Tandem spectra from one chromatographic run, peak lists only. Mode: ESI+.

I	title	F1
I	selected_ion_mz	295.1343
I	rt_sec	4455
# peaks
123.0751 | 10.4
137.0674 | 9.4
206.9957 | 17.3
235.0484 | 16.9
237.1472 | 44.2
249.1919 | 13.7
253.1385 | 8.3
259.1902 | 16.1
277.1844 | 100.0
278.2300 | 8.9
$$$$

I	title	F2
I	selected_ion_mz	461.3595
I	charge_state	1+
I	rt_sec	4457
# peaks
85.0987 | 25.0
99.0912 | 35.0
141.0515 | 67.1
149.0440 | 7.3
155.0493 | 47.3
289.1009 | 100.0
303.2474 | 66.2
307.1584 | 46.1
321.2441 | 32.8
443.2662 | 20.0
$$$$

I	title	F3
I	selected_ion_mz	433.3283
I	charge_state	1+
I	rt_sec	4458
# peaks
85.1146 | 27.1
127.0765 | 49.7
141.1105 | 59.5
148.9728 | 18.4
275.0944 | 100.0
289.0898 | 94.3
293.1523 | 26.0
307.1494 | 21.9
320.8976 | 29.7
322.8820 | 16.4
$$$$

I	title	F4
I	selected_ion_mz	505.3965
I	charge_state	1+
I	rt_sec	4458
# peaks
431.3444 | 9.9
445.2767 | 16.3
447.4156 | 13.5
459.3853 | 8.4
460.3244 | 8.3
469.4920 | 13.4
486.8172 | 15.3
487.4807 | 100.0
488.4021 | 14.5
497.0439 | 13.5
$$$$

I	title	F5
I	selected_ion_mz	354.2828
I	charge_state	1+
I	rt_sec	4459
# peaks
103.0680 | 100.0
175.0836 | 68.0
267.0201 | 3.8
335.3506 | 2.0
337.2706 | 27.2
$$$$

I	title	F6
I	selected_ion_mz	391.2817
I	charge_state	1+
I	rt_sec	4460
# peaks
113.0879 | 37.7
149.0033 | 100.0
167.0466 | 22.9
233.1392 | 2.2
260.2500 | 4.0
261.1098 | 19.1
279.1622 | 97.5
373.3107 | 11.6
374.3382 | 2.7
$$$$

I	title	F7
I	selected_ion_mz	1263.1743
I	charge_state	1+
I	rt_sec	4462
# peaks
341.3036 | 4.0
347.2776 | 3.6
682.7764 | 3.7
749.7574 | 3.3
818.9037 | 5.4
955.0641 | 5.5
1204.3893 | 3.3
1245.2965 | 10.2
1246.3890 | 17.7
1247.3170 | 100.0
$$$$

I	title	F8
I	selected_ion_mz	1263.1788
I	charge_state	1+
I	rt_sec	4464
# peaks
395.4550 | 5.2
545.6743 | 4.4
681.7462 | 4.1
918.0175 | 4.0
1022.0746 | 4.7
1090.1488 | 5.6
1164.2307 | 5.3
1244.4927 | 5.7
1245.4930 | 14.1
1246.3440 | 100.0
$$$$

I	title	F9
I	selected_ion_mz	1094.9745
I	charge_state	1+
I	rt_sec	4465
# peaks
773.8558 | 20.6
821.8998 | 6.2
1033.3440 | 5.3
1035.3009 | 8.4
1037.1069 | 5.1
1038.0643 | 6.7
1059.0121 | 6.1
1076.2870 | 29.2
1077.2151 | 100.0
1078.2389 | 31.9
$$$$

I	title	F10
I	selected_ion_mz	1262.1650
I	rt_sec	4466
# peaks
1174.2898 | 14.3
1202.2355 | 17.4
1204.2211 | 21.6
1216.4613 | 21.6
1226.6677 | 14.1
1231.9985 | 29.8
1234.6837 | 14.1
1243.3545 | 21.1
1244.3750 | 100.0
1245.4720 | 20.4
$$$$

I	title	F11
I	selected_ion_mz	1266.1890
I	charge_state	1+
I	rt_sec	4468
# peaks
464.4781 | 5.7
479.4295 | 4.3
615.6918 | 4.4
629.7521 | 4.9
1011.8969 | 4.7
1206.4280 | 5.0
1236.0554 | 7.3
1247.6011 | 11.5
1248.4521 | 27.8
1249.3356 | 100.0
$$$$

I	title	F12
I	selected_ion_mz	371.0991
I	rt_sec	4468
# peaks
116.9674 | 23.0
118.9830 | 2.5
159.0137 | 2.6
195.0347 | 100.0
266.9973 | 3.9
268.9480 | 8.1
285.0079 | 28.0
310.9948 | 7.4
329.0051 | 4.9
355.0676 | 14.8
$$$$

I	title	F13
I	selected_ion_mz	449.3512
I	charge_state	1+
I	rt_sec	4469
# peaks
85.0506 | 25.6
141.0775 | 78.9
142.0884 | 55.7
289.1180 | 41.6
290.1529 | 92.2
291.1529 | 100.0
308.1617 | 30.0
309.1467 | 35.0
431.3905 | 69.9
433.2006 | 27.8
$$$$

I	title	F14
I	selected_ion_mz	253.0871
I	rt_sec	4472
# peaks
123.1314 | 5.1
151.0678 | 6.1
169.0508 | 8.5
193.0150 | 20.6
195.0755 | 19.8
197.1059 | 4.6
207.1978 | 7.8
211.0157 | 100.0
217.1562 | 12.5
235.1717 | 56.9
$$$$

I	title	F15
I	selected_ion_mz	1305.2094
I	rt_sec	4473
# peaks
1099.1052 | 12.5
1190.5004 | 10.6
1245.3496 | 16.0
1246.8689 | 17.6
1259.4602 | 9.2
1269.3632 | 14.6
1270.6349 | 8.5
1286.6873 | 19.5
1287.3806 | 100.0
1288.6093 | 23.9
$$$$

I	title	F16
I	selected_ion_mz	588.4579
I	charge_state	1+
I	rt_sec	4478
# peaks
142.0982 | 28.4
489.3447 | 11.4
511.4938 | 7.0
514.4671 | 8.5
525.4718 | 11.6
528.5493 | 10.2
530.5786 | 11.0
553.4837 | 13.9
570.4257 | 100.0
571.4120 | 34.9
$$$$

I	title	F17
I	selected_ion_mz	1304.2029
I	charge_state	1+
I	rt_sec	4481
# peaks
1215.4816 | 10.3
1216.4586 | 11.6
1242.6060 | 12.7
1244.0497 | 19.1
1244.8875 | 11.4
1270.3805 | 7.7
1285.6626 | 26.5
1286.4646 | 100.0
1287.4108 | 20.6
1294.8938 | 6.8
$$$$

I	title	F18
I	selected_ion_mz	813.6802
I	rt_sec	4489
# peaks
184.0272 | 100.0
628.6295 | 17.7
753.8356 | 5.9
755.0743 | 2.8
758.0366 | 2.8
768.0177 | 3.7
778.8474 | 2.9
795.0039 | 7.6
795.8165 | 46.0
796.6465 | 12.5
$$$$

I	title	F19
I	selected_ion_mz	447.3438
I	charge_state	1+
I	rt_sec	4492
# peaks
99.0697 | 16.7
141.0305 | 73.2
148.9585 | 4.3
289.0588 | 100.0
307.1201 | 30.2
431.1660 | 5.0
$$$$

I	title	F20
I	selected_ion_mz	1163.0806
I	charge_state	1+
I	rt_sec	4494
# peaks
861.8657 | 100.0
889.9386 | 81.8
918.0201 | 4.1
1144.2490 | 3.2
1145.2588 | 6.7
1146.2909 | 2.6
$$$$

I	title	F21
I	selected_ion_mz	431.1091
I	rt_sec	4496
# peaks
98.9837 | 100.0
149.0439 | 5.6
208.9516 | 12.1
210.9486 | 6.3
316.9229 | 3.0
343.0133 | 7.2
359.0262 | 2.0
361.0238 | 11.0
$$$$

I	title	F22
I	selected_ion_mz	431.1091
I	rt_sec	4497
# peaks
209.0312 | 9.7
210.9486 | 6.0
237.0554 | 67.2
318.8978 | 43.6
320.9385 | 100.0
341.1306 | 6.6
342.1563 | 7.4
343.0484 | 44.3
371.1823 | 6.6
413.3331 | 27.3
$$$$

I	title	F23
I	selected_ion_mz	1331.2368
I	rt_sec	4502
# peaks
409.4550 | 3.8
463.4922 | 3.8
551.5632 | 4.5
954.0920 | 5.9
1090.3354 | 4.6
1158.2090 | 4.7
1232.3461 | 4.4
1271.5034 | 4.1
1312.8115 | 7.7
1314.3007 | 100.0
$$$$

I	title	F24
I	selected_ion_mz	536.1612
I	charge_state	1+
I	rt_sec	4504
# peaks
100.1117 | 11.9
149.0441 | 74.0
167.0545 | 16.0
221.0829 | 12.9
281.0497 | 83.4
299.0603 | 100.0
326.9639 | 9.9
344.9744 | 36.4
359.0266 | 12.3
415.0348 | 15.6
$$$$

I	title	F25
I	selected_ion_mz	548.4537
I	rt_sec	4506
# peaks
306.1634 | 11.4
418.3698 | 11.2
449.4235 | 41.6
488.3493 | 13.9
490.5464 | 13.5
502.9814 | 12.4
512.5698 | 10.5
513.4048 | 11.0
530.4747 | 100.0
531.4102 | 46.4
$$$$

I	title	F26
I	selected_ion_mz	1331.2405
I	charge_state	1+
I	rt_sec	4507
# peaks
464.5514 | 5.1
750.7767 | 8.2
887.9081 | 5.8
956.1779 | 7.5
1092.2190 | 5.4
1096.1886 | 5.5
1098.0406 | 7.3
1273.3210 | 7.0
1315.8009 | 50.7
1316.4585 | 100.0
$$$$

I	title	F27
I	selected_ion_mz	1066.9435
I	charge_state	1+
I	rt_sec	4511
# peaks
537.5270 | 5.4
603.5976 | 6.3
793.7617 | 8.2
920.6416 | 4.6
1006.8516 | 6.0
1010.1589 | 8.5
1022.9232 | 5.6
1035.0129 | 5.3
1049.0074 | 100.0
1050.1742 | 52.5
$$$$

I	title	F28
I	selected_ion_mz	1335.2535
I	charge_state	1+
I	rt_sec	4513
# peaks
850.7527 | 13.6
1025.1699 | 15.2
1233.2775 | 16.6
1272.5112 | 12.6
1274.2672 | 18.0
1275.4734 | 19.1
1292.5369 | 13.2
1316.5439 | 19.3
1317.4364 | 92.2
1318.3744 | 100.0
$$$$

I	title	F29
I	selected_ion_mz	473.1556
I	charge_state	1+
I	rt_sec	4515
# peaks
100.1117 | 4.1
103.0750 | 6.6
116.9673 | 19.6
134.9781 | 2.8
195.0347 | 100.0
237.0814 | 39.7
361.1552 | 4.4
417.2150 | 8.2
$$$$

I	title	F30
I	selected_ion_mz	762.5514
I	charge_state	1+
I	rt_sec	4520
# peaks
100.1116 | 99.2
124.9992 | 4.8
184.0721 | 100.0
185.0759 | 3.6
439.2003 | 3.7
495.2629 | 23.9
551.3244 | 14.5
607.3898 | 3.0
$$$$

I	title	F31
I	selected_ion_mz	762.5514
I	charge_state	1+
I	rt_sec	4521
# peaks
184.0207 | 19.8
577.5682 | 3.1
607.5256 | 10.6
663.5531 | 100.0
664.7499 | 3.7
743.9225 | 4.0
744.8269 | 15.7
745.8246 | 7.4
$$$$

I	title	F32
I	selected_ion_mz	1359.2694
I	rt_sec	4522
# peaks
752.4736 | 52.4
1015.1238 | 43.5
1069.1476 | 55.7
1299.3121 | 83.2
1300.5077 | 47.8
1301.6282 | 40.7
1306.5809 | 41.1
1317.5706 | 50.7
1331.7469 | 48.5
1341.5558 | 100.0
$$$$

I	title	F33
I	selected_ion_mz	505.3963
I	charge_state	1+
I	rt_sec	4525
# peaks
123.0732 | 8.3
417.3102 | 12.2
445.4120 | 17.4
447.3845 | 13.2
460.4090 | 12.9
469.4402 | 12.2
486.5178 | 12.1
487.4843 | 100.0
488.4383 | 25.4
497.0471 | 13.1
$$$$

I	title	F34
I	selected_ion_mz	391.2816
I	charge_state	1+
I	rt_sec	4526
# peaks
113.0935 | 31.1
148.9599 | 93.8
167.0078 | 19.6
233.1098 | 3.3
261.0497 | 23.1
279.1271 | 100.0
373.2782 | 12.9
$$$$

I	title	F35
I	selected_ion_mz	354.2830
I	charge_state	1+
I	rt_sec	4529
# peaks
103.0917 | 100.0
175.0499 | 67.5
266.9526 | 4.4
336.4168 | 7.0
337.2237 | 31.1
$$$$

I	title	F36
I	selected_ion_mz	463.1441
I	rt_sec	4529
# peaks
290.2587 | 3.5
291.1820 | 3.5
304.1007 | 3.0
305.2331 | 4.6
405.3830 | 3.5
417.2963 | 3.7
427.4286 | 3.6
444.5119 | 9.6
445.4973 | 48.2
446.1557 | 100.0
$$$$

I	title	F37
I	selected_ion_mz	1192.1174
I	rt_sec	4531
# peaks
889.9069 | 32.9
890.9218 | 100.0
892.0968 | 2.7
917.9790 | 8.7
918.9164 | 31.0
1173.3125 | 6.3
1174.3540 | 8.4
1175.2963 | 2.2
$$$$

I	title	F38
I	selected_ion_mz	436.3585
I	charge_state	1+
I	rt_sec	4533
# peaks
100.0958 | 64.9
322.9083 | 5.1
325.0312 | 2.7
337.2255 | 3.6
376.3663 | 3.0
380.3380 | 2.9
391.2407 | 100.0
417.3628 | 3.9
418.3558 | 18.8
419.2610 | 6.8
$$$$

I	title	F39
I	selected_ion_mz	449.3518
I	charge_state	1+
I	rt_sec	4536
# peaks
141.0717 | 84.3
142.0530 | 61.2
143.1383 | 16.7
289.0818 | 41.7
290.1266 | 98.5
291.1012 | 100.0
308.1586 | 30.0
309.1104 | 39.8
431.3272 | 82.9
433.1330 | 25.4
$$$$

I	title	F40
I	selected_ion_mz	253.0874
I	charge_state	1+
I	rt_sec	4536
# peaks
100.1117 | 8.4
108.9261 | 68.6
109.1007 | 4.7
116.9676 | 7.5
126.9365 | 13.6
132.9622 | 18.8
150.9727 | 5.0
168.9831 | 100.0
195.0350 | 5.7
211.0297 | 16.9
$$$$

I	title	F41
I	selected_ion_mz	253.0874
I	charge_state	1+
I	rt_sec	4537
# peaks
59.0837 | 6.9
123.0369 | 4.0
168.9506 | 9.5
192.9917 | 16.4
195.0946 | 13.1
197.1434 | 5.4
207.1455 | 8.1
210.9701 | 100.0
217.1357 | 9.1
235.1312 | 60.1
$$$$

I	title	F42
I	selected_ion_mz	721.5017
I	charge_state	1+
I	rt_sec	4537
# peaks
100.1114 | 17.1
184.0720 | 100.0
185.0765 | 11.3
202.9151 | 7.6
303.8540 | 6.0
320.9324 | 6.5
321.9492 | 6.2
324.2559 | 6.0
577.1414 | 5.9
702.7398 | 6.2
$$$$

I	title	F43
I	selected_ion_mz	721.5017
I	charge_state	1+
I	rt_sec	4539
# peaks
185.0527 | 16.2
591.3524 | 13.2
597.5863 | 11.9
623.6200 | 12.3
661.6024 | 66.9
662.6753 | 15.6
663.4629 | 12.6
702.8793 | 31.4
703.6539 | 100.0
704.7463 | 24.2
$$$$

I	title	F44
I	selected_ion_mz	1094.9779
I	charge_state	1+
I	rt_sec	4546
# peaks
537.5880 | 17.3
603.5948 | 11.3
793.7838 | 40.5
821.8312 | 26.8
1036.2190 | 9.3
1052.1150 | 9.7
1059.2935 | 19.6
1076.3431 | 32.5
1077.3044 | 83.6
1078.1749 | 100.0
$$$$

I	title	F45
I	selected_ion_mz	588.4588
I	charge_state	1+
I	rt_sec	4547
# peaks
142.0086 | 34.9
447.3929 | 14.4
458.3589 | 12.9
489.4173 | 12.7
528.4722 | 19.9
530.4403 | 32.0
553.4423 | 13.0
569.8143 | 24.9
570.5393 | 100.0
571.4183 | 71.7
$$$$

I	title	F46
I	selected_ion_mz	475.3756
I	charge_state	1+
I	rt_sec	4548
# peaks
141.0526 | 16.1
155.1365 | 11.7
238.1091 | 11.7
289.1529 | 22.3
307.2512 | 15.2
317.1678 | 17.6
335.2820 | 11.2
419.3600 | 100.0
457.4334 | 58.4
458.3942 | 16.6
$$$$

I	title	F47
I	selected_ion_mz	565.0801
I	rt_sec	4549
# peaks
309.2709 | 18.5
371.0702 | 75.2
491.3785 | 8.0
504.4385 | 9.7
505.3725 | 11.0
506.5854 | 11.3
507.2947 | 8.3
546.5006 | 63.5
547.4659 | 100.0
548.4945 | 31.9
$$$$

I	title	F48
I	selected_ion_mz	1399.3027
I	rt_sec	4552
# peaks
587.7304 | 14.4
775.6380 | 10.5
802.8663 | 10.9
939.9835 | 12.7
954.0095 | 15.1
1076.2098 | 11.6
1118.4883 | 11.8
1146.0712 | 19.2
1300.6371 | 14.5
1382.2649 | 100.0
$$$$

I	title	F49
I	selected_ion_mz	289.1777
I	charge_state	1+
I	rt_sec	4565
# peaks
106.0684 | 45.5
228.2281 | 22.4
229.0411 | 57.2
229.9891 | 14.6
231.1425 | 11.4
243.2259 | 18.7
247.1752 | 12.6
261.2073 | 11.0
271.1815 | 100.0
272.2001 | 36.4
$$$$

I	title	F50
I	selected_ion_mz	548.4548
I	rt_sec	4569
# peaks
306.2083 | 15.9
418.3558 | 24.2
448.3326 | 24.8
449.3637 | 46.9
475.5494 | 15.2
488.4411 | 18.9
490.4427 | 13.8
529.6937 | 27.1
530.5000 | 100.0
531.3977 | 65.7
$$$$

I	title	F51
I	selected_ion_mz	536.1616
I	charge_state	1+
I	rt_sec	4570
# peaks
149.0440 | 74.2
167.0544 | 16.9
221.0830 | 11.9
225.0413 | 9.7
281.0497 | 80.5
299.0602 | 100.0
344.9745 | 35.1
359.0263 | 10.5
415.0344 | 12.6
417.8548 | 15.8
$$$$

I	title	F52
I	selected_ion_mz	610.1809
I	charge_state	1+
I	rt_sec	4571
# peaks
149.0440 | 15.6
221.0830 | 27.1
239.0935 | 12.6
281.0496 | 16.1
285.0081 | 30.1
299.0600 | 20.3
355.0678 | 100.0
400.9824 | 10.9
415.0338 | 8.4
418.9926 | 7.2
$$$$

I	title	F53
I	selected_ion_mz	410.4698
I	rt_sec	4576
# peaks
100.0363 | 20.3
217.0637 | 18.2
311.2480 | 9.3
350.2706 | 18.7
352.2768 | 9.7
365.3004 | 9.3
374.4204 | 12.3
375.2803 | 9.8
392.3035 | 100.0
393.3489 | 58.9
$$$$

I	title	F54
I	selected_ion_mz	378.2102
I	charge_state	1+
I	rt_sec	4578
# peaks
97.1140 | 10.9
99.0875 | 12.7
111.1228 | 9.7
115.0491 | 15.0
248.2141 | 11.5
318.2477 | 16.2
333.3245 | 11.0
359.3522 | 19.1
360.2961 | 100.0
361.2460 | 47.0
$$$$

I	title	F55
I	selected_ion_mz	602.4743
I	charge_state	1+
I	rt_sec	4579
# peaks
156.1428 | 25.2
397.3017 | 8.1
503.3487 | 9.1
526.3829 | 11.1
542.5335 | 15.3
544.4941 | 12.1
558.4563 | 8.4
583.7990 | 16.1
584.5523 | 100.0
585.3939 | 44.2
$$$$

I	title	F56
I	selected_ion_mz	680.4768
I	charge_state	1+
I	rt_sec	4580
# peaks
563.5757 | 4.6
568.4886 | 4.3
608.5842 | 4.7
620.4467 | 5.2
622.6006 | 5.0
623.6722 | 4.3
624.5661 | 25.7
645.7198 | 5.8
662.5107 | 100.0
663.5280 | 19.7
$$$$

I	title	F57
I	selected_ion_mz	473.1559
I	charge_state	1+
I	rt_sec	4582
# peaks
100.1116 | 4.7
103.0748 | 8.6
116.9675 | 17.8
195.0347 | 100.0
237.0813 | 38.4
361.1547 | 6.4
417.2159 | 10.4
$$$$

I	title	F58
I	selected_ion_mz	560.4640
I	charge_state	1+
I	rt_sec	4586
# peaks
387.3295 | 7.0
443.3422 | 9.7
461.4282 | 78.9
486.4113 | 6.2
500.3935 | 17.6
502.3486 | 27.2
515.4239 | 8.7
525.4697 | 10.1
542.4816 | 100.0
543.4604 | 33.9
$$$$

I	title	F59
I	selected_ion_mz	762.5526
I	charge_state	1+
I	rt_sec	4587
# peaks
100.1117 | 100.0
124.9992 | 4.9
184.0721 | 82.0
185.0760 | 2.9
439.2006 | 4.0
495.2631 | 27.9
551.3250 | 14.9
607.3873 | 3.2
$$$$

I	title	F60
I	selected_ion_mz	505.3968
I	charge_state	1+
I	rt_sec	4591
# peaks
283.1743 | 11.9
417.2343 | 14.4
442.3109 | 7.4
445.4549 | 9.5
447.3339 | 18.9
459.5337 | 6.2
460.3913 | 14.2
487.4864 | 100.0
488.4538 | 21.7
496.9088 | 10.1
$$$$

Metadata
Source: Mus musculus
MS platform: LTQ Orbitrap Velos Pro
Study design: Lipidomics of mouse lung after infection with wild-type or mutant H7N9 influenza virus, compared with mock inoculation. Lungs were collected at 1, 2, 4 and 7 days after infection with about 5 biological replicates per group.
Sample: time: 1 days; method: lipidomics LC-MS/MS positive mode, LTQ Orbitrap Velos Pro; material: lung
Data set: Mouse lung lipidomics response to a wild type infectious clone of H7N9 Influenza virus and mutants
MassIVE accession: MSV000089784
